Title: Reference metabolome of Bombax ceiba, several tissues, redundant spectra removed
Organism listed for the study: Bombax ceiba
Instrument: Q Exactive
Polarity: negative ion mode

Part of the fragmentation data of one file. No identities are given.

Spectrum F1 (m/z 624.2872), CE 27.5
Masse 61.9870, Int. 100

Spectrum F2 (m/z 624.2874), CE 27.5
Masse 61.9870, Int. 100

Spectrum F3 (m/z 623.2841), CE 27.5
Masse 59.0125, Int. 50
Masse 59.9403, Int. 8
Masse 61.9871, Int. 39
Masse 71.0127, Int. 11
Masse 89.0233, Int. 18
Masse 96.0651, Int. 7
Masse 101.0230, Int. 22
Masse 109.0649, Int. 17
Masse 116.1410, Int. 8
Masse 125.0962, Int. 8
Masse 197.1179, Int. 19
Masse 207.1026, Int. 23
Masse 223.1349, Int. 11
Masse 225.1131, Int. 21
Masse 253.0924, Int. 24
Masse 291.1962, Int. 100
Masse 292.2005, Int. 14
Masse 310.7885, Int. 8
Masse 387.2528, Int. 23
Masse 405.2636, Int. 16
Masse 527.2870, Int. 18

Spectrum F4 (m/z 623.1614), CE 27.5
Masse 71.0125, Int. 5
Masse 85.0283, Int. 3
Masse 108.0205, Int. 60
Masse 109.0286, Int. 12
Masse 134.0363, Int. 28
Masse 135.0446, Int. 8
Masse 152.0106, Int. 100
Masse 153.0162, Int. 5
Masse 161.0236, Int. 4
Masse 163.0393, Int. 4
Masse 179.0341, Int. 8
Masse 193.0500, Int. 8
Masse 429.1036, Int. 15
Masse 447.1144, Int. 40
Masse 448.1180, Int. 4
Masse 623.1617, Int. 78

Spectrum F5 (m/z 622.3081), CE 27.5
Masse 61.9870, Int. 100

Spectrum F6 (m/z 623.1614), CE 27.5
Masse 71.0125, Int. 5
Masse 85.0283, Int. 3
Masse 108.0205, Int. 60
Masse 109.0286, Int. 12
Masse 134.0363, Int. 28
Masse 135.0446, Int. 8
Masse 152.0106, Int. 100
Masse 153.0162, Int. 5
Masse 161.0236, Int. 4
Masse 163.0393, Int. 4
Masse 179.0341, Int. 8
Masse 193.0500, Int. 8
Masse 429.1036, Int. 15
Masse 447.1144, Int. 40
Masse 448.1180, Int. 4
Masse 623.1617, Int. 78

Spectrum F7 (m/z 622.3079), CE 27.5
Masse 61.9870, Int. 100

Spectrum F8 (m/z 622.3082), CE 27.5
Masse 61.9870, Int. 100

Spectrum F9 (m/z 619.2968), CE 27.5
Masse 60.9918, Int. 18
Masse 87.0075, Int. 5
Masse 88.0025, Int. 7
Masse 88.9868, Int. 100
Masse 89.0232, Int. 62

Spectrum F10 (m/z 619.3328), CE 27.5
Masse 72.9917, Int. 5
Masse 75.0073, Int. 5
Masse 105.0182, Int. 100

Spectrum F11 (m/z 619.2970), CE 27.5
Masse 59.0126, Int. 7
Masse 60.9918, Int. 19
Masse 87.0075, Int. 4
Masse 88.0031, Int. 6
Masse 88.9868, Int. 100
Masse 89.0232, Int. 50
Masse 197.1177, Int. 4
Masse 253.0929, Int. 9
Masse 291.1960, Int. 5
Masse 323.2224, Int. 27

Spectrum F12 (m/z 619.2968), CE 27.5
Masse 75.0074, Int. 100
